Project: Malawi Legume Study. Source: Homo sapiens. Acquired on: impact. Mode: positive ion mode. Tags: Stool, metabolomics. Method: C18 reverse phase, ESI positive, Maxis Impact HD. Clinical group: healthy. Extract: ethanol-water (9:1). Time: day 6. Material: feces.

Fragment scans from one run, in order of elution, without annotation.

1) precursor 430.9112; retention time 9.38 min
mz | Rel. Int.
----- | -----
226.953 | 100
158.965 | 31
90.977 | 21
429.321 | 16
184.887 | 15
318.873 | 14
216.931 | 12
177.125 | 12
239.085 | 12
228.962 | 11
428.223 | 11
428.339 | 11
362.923 | 10
82.942 | 9
233.026 | 9
291.925 | 9
429.174 | 9
116.081 | 8
268.926 | 8
296.983 | 8
320.862 | 8
190.020 | 8
158.085 | 7
185.892 | 7
187.034 | 7
190.898 | 7
271.122 | 7
204.982 | 6

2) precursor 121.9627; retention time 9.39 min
mz | Rel. Int.
----- | -----
98.950 | 100
91.115 | 88

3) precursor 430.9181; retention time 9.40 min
mz | Rel. Int.
----- | -----
226.951 | 100
90.976 | 35
429.285 | 17
428.241 | 11
85.030 | 10
158.964 | 10
429.372 | 9
222.971 | 7
92.983 | 7
137.133 | 7
184.896 | 7
386.979 | 7
98.989 | 6
203.163 | 6
429.333 | 6
217.931 | 6
247.000 | 6
346.992 | 6
362.985 | 6
189.159 | 6
307.106 | 6
414.268 | 6
219.142 | 5
299.355 | 5
364.882 | 5
428.321 | 5
366.171 | 5
429.228 | 4

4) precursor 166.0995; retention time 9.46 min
mz | Rel. Int.
----- | -----
166.096 | 100
124.087 | 58
148.085 | 22
149.068 | 7
125.082 | 6
108.039 | 6
80.950 | 6
109.074 | 5
147.095 | 4

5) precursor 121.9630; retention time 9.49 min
mz | Rel. Int.
----- | -----
121.966 | 100
105.071 | 9

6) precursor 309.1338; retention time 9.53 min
mz | Rel. Int.
----- | -----
126.978 | 100
80.947 | 97
226.954 | 97
174.994 | 90
184.889 | 83
307.170 | 83
159.997 | 80
242.850 | 73
268.294 | 73
305.933 | 70
124.089 | 67
174.015 | 67
176.970 | 67
240.965 | 67
243.018 | 67
84.080 | 63
211.139 | 57
267.121 | 57
151.067 | 53

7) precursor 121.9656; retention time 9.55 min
mz | Rel. Int.
----- | -----
121.966 | 100
108.946 | 10

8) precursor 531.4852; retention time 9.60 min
mz | Rel. Int.
----- | -----
531.486 | 100
226.953 | 64
158.966 | 24
90.976 | 8
228.956 | 4
226.914 | 3
362.924 | 3

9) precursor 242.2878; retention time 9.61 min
mz | Rel. Int.
----- | -----
242.285 | 100
163.152 | 11
184.894 | 8
85.100 | 7
197.082 | 6
183.094 | 6
127.149 | 5
90.977 | 5
195.973 | 5
163.045 | 4

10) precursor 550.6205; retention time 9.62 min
mz | Rel. Int.
----- | -----
298.349 | 100
216.924 | 41
158.967 | 37
243.945 | 33
496.677 | 25
90.974 | 24
315.023 | 23
190.023 | 23
226.950 | 23
299.367 | 22
190.932 | 21
547.218 | 19
145.100 | 16
314.990 | 16
132.971 | 15
119.078 | 15
219.203 | 15
317.761 | 15
483.265 | 15
202.174 | 14
250.078 | 14
91.977 | 14
227.030 | 14
314.029 | 14
334.817 | 14
461.400 | 14
533.905 | 14
241.862 | 13

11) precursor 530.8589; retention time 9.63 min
mz | Rel. Int.
----- | -----
226.953 | 100
158.964 | 37
90.976 | 29
362.923 | 10
190.897 | 9
80.948 | 8
200.838 | 7
209.092 | 6
251.058 | 6
181.076 | 5
528.212 | 5
180.957 | 5
410.888 | 4
471.314 | 4
320.225 | 4

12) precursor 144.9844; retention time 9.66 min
mz | Rel. Int.
----- | -----
121.966 | 100
144.982 | 21
123.964 | 10
131.962 | 9

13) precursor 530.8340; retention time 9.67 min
mz | Rel. Int.
----- | -----
226.951 | 100
158.964 | 35
90.975 | 23
227.955 | 9
530.840 | 8
201.014 | 8
361.030 | 8
128.953 | 7
216.921 | 6
268.999 | 6
326.997 | 6
119.095 | 6
208.922 | 6
430.490 | 6
294.943 | 6
126.029 | 5
132.986 | 5
190.909 | 5
466.245 | 5
182.901 | 5
213.059 | 5
493.037 | 5
344.076 | 5
474.991 | 5
159.970 | 4
190.025 | 4
260.958 | 4
323.060 | 4

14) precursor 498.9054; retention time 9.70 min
mz | Rel. Int.
----- | -----
226.952 | 100
158.962 | 53
294.940 | 16
184.892 | 12
362.933 | 11
495.803 | 11
173.134 | 10
363.926 | 9
216.917 | 8
325.201 | 8
80.947 | 8
317.029 | 7
123.041 | 7
231.003 | 7
247.023 | 6
497.309 | 6
227.959 | 6
333.027 | 6
358.901 | 6
165.921 | 6
304.838 | 6
388.850 | 6
90.975 | 5
155.073 | 5
226.915 | 5
301.879 | 5
228.955 | 5
296.998 | 5

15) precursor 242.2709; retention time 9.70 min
mz | Rel. Int.
----- | -----
184.888 | 100
90.976 | 54
130.968 | 34
107.966 | 29
118.074 | 26
85.099 | 24
109.066 | 24
192.870 | 24
223.172 | 24
199.125 | 19

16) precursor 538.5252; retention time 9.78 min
mz | Rel. Int.
----- | -----
264.268 | 100
520.507 | 95
521.512 | 38
265.273 | 35
282.287 | 30
336.922 | 23
200.952 | 19
522.524 | 14
253.268 | 9
502.501 | 9
401.004 | 9
404.910 | 8
503.513 | 8
491.498 | 7
226.952 | 7
190.014 | 6
178.165 | 6
266.272 | 6
327.200 | 6
507.812 | 6
252.275 | 6
264.306 | 6
403.095 | 5
267.103 | 5
277.075 | 5
489.818 | 5
235.142 | 5
399.164 | 5

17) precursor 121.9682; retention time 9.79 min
mz | Rel. Int.
----- | -----
121.965 | 100
103.957 | 5
93.070 | 4

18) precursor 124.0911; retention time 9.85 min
mz | Rel. Int.
----- | -----
83.059 | 100

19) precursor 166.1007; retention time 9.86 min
mz | Rel. Int.
----- | -----
124.087 | 100
166.100 | 85
125.094 | 10
111.094 | 8
123.091 | 7
149.066 | 6
148.083 | 6

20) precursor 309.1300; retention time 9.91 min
mz | Rel. Int.
----- | -----
309.132 | 100
172.980 | 12
213.969 | 11
90.979 | 7
140.971 | 7
241.032 | 7
266.980 | 7
107.968 | 6
147.006 | 6
158.963 | 6
184.885 | 6
289.132 | 6
270.277 | 5
237.107 | 4

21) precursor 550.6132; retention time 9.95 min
mz | Rel. Int.
----- | -----
298.349 | 100
216.928 | 53
412.841 | 24
479.185 | 24
548.335 | 22
158.959 | 21
419.001 | 21
234.073 | 21
316.145 | 19
349.798 | 18
365.211 | 18
226.941 | 17
436.849 | 16
548.527 | 16
234.041 | 16
346.963 | 16
529.427 | 15
90.974 | 15
204.926 | 15
484.940 | 15
548.397 | 15
190.967 | 13
243.938 | 13
346.853 | 13
489.912 | 13
548.619 | 13
148.941 | 13
383.000 | 13

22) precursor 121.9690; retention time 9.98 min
mz | Rel. Int.
----- | -----
121.965 | 100
121.077 | 8
122.096 | 8

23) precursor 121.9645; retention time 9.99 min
mz | Rel. Int.
----- | -----
121.965 | 100
122.095 | 18
122.069 | 10

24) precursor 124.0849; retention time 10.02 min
mz | Rel. Int.
----- | -----
124.087 | 100
83.060 | 2
84.062 | 1
107.059 | 1
84.042 | 1

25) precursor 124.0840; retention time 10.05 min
mz | Rel. Int.
----- | -----
124.086 | 100
83.061 | 2
82.068 | 1

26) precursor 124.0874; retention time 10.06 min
mz | Rel. Int.
----- | -----
124.087 | 100
83.060 | 4

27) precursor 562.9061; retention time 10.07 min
mz | Rel. Int.
----- | -----
226.951 | 100
559.520 | 49
158.964 | 47
560.523 | 43
561.325 | 29
90.977 | 23
362.925 | 23
430.907 | 17
497.007 | 16
561.399 | 14
258.905 | 13
473.281 | 12
161.001 | 12
560.374 | 11
211.765 | 10
282.276 | 10
283.062 | 10
326.865 | 10
457.272 | 10
153.085 | 9
559.374 | 9
310.327 | 9
308.269 | 8
431.195 | 8
525.393 | 8
216.921 | 8
263.931 | 8
469.774 | 7

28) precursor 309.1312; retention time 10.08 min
mz | Rel. Int.
----- | -----
309.133 | 100
176.044 | 7
307.147 | 7
307.117 | 6
249.220 | 5
179.069 | 5
307.175 | 5
147.014 | 4

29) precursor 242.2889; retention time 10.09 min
mz | Rel. Int.
----- | -----
85.100 | 100
106.952 | 40
203.994 | 33
151.986 | 30
90.980 | 21
203.086 | 21
187.103 | 20
197.069 | 19

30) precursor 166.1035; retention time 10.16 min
mz | Rel. Int.
----- | -----
124.087 | 100
166.101 | 85
149.076 | 10
125.115 | 9
147.090 | 5
151.013 | 5
124.130 | 5

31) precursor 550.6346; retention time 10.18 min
mz | Rel. Int.
----- | -----
550.628 | 100
298.345 | 9
226.950 | 4
200.133 | 3
412.996 | 2
90.975 | 2
168.821 | 2
511.012 | 2
548.614 | 2
142.074 | 2
213.011 | 2
129.984 | 2
216.918 | 2
194.952 | 2
523.347 | 2
219.074 | 1
243.936 | 1
483.215 | 1
243.901 | 1
548.520 | 1
162.999 | 1
299.359 | 1
159.964 | 1
488.973 | 1
546.435 | 1
345.246 | 1
434.840 | 1
480.973 | 1

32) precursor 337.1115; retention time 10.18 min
mz | Rel. Int.
----- | -----
200.955 | 100
202.989 | 88
133.099 | 76
248.983 | 76
201.030 | 68
170.092 | 63
90.975 | 59
150.063 | 51
216.276 | 44

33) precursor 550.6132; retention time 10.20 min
mz | Rel. Int.
----- | -----
298.351 | 100
243.943 | 64
158.963 | 55
299.354 | 35
115.029 | 29
548.535 | 26
208.952 | 25
89.060 | 23
492.302 | 21
256.012 | 21
300.350 | 19
294.947 | 19
299.895 | 18
536.537 | 17
140.066 | 17
310.889 | 17
413.012 | 17
444.969 | 17
190.927 | 16
268.050 | 16
504.964 | 16
130.974 | 15
226.961 | 15
253.951 | 15
296.338 | 15
343.222 | 15
417.202 | 15
471.006 | 15

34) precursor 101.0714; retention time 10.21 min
mz | Rel. Int.
----- | -----
101.071 | 100
83.085 | 3

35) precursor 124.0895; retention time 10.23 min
mz | Rel. Int.
----- | -----
124.087 | 100
83.060 | 2
122.057 | 1

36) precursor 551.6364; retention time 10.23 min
mz | Rel. Int.
----- | -----
551.637 | 100
298.345 | 29
158.961 | 9
548.610 | 6
80.947 | 6
326.957 | 6
226.951 | 5
238.014 | 5
445.848 | 5
162.998 | 5
90.977 | 5
383.009 | 4
486.978 | 4
414.990 | 4
548.773 | 4
508.954 | 4
345.240 | 4
382.948 | 4
235.967 | 4
183.209 | 3
317.209 | 3
319.235 | 3
383.158 | 3
549.504 | 3
242.916 | 3
302.871 | 3
346.244 | 3
419.016 | 3

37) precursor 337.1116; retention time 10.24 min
mz | Rel. Int.
----- | -----
132.987 | 100
330.843 | 82
170.978 | 71
226.953 | 51
241.094 | 49
335.201 | 49
151.991 | 47
200.979 | 47
203.056 | 47
174.116 | 44
201.008 | 44
335.172 | 44
268.966 | 40
291.221 | 40
308.241 | 36
294.971 | 35
90.973 | 33
169.045 | 33
238.120 | 33
307.742 | 33
297.097 | 31
134.999 | 29

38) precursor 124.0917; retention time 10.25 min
mz | Rel. Int.
----- | -----
83.062 | 100
83.042 | 29
84.057 | 29

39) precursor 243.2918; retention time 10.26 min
mz | Rel. Int.
----- | -----
243.290 | 100
107.968 | 24
115.964 | 22
228.247 | 21
90.977 | 21
205.220 | 20
106.950 | 15
241.167 | 15
86.105 | 13
114.137 | 13
241.276 | 12
225.000 | 10
107.052 | 9

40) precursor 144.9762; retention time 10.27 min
mz | Rel. Int.
----- | -----
121.966 | 100
131.961 | 13

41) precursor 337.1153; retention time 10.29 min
mz | Rel. Int.
----- | -----
106.137 | 100
134.022 | 77
335.227 | 77
270.962 | 65
170.964 | 60
297.342 | 60
200.952 | 57
172.025 | 55
179.069 | 55
279.004 | 55
203.028 | 45
239.055 | 45

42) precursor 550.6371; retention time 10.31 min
mz | Rel. Int.
----- | -----
550.630 | 100
298.351 | 10
158.966 | 4
90.977 | 3
87.046 | 2
200.948 | 2
492.325 | 2
216.921 | 2
299.355 | 2
465.495 | 2
226.946 | 2
208.042 | 2
190.908 | 2
548.604 | 1
381.209 | 1
497.274 | 1
255.232 | 1
216.095 | 1
299.892 | 1
354.979 | 1
415.187 | 1
232.999 | 1
437.323 | 1
179.101 | 1
190.940 | 1
417.009 | 1
434.963 | 1
485.011 | 1

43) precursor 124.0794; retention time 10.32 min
mz | Rel. Int.
----- | -----
83.061 | 100
107.061 | 24

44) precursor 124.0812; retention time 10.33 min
mz | Rel. Int.
----- | -----
84.054 | 100
84.042 | 89
107.050 | 82

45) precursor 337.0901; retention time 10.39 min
mz | Rel. Int.
----- | -----
132.985 | 100
200.944 | 41
168.042 | 34
235.130 | 28
193.081 | 27
203.045 | 26
208.913 | 26
223.113 | 26
297.110 | 25
253.104 | 24
90.974 | 23
271.134 | 23
141.079 | 19
204.118 | 19

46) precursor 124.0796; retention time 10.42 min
mz | Rel. Int.
----- | -----
83.060 | 100

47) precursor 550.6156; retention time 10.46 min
mz | Rel. Int.
----- | -----
226.950 | 100
298.347 | 76
415.019 | 40
548.620 | 32
243.947 | 31
548.547 | 30
276.943 | 29
233.042 | 21
252.271 | 17
253.252 | 17
299.677 | 17
502.875 | 17
299.367 | 16
481.218 | 16
287.060 | 16
316.978 | 16
156.077 | 15
548.396 | 15
372.333 | 14
200.952 | 14
222.867 | 14
479.958 | 14
480.945 | 14
347.143 | 13
362.931 | 13
433.776 | 13
487.909 | 13
131.170 | 13

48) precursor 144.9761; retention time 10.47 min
mz | Rel. Int.
----- | -----
121.966 | 100
131.962 | 11
123.967 | 6

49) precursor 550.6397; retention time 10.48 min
mz | Rel. Int.
----- | -----
298.347 | 100
226.943 | 55
423.002 | 34
299.350 | 31
548.521 | 30
315.014 | 29
421.436 | 26
401.000 | 23
313.944 | 23
380.435 | 23
512.924 | 22
548.285 | 22
131.001 | 21
176.005 | 21
347.017 | 21
182.895 | 20
368.047 | 19
483.004 | 19
505.090 | 19
548.359 | 19
300.939 | 18
415.016 | 18
484.963 | 18
485.330 | 18
335.323 | 17
548.977 | 17
205.049 | 17
480.976 | 17

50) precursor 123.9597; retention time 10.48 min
mz | Rel. Int.
----- | -----
83.060 | 100

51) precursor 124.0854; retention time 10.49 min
mz | Rel. Int.
----- | -----
124.087 | 100
107.062 | 2
83.061 | 1
122.086 | 1
95.058 | 1
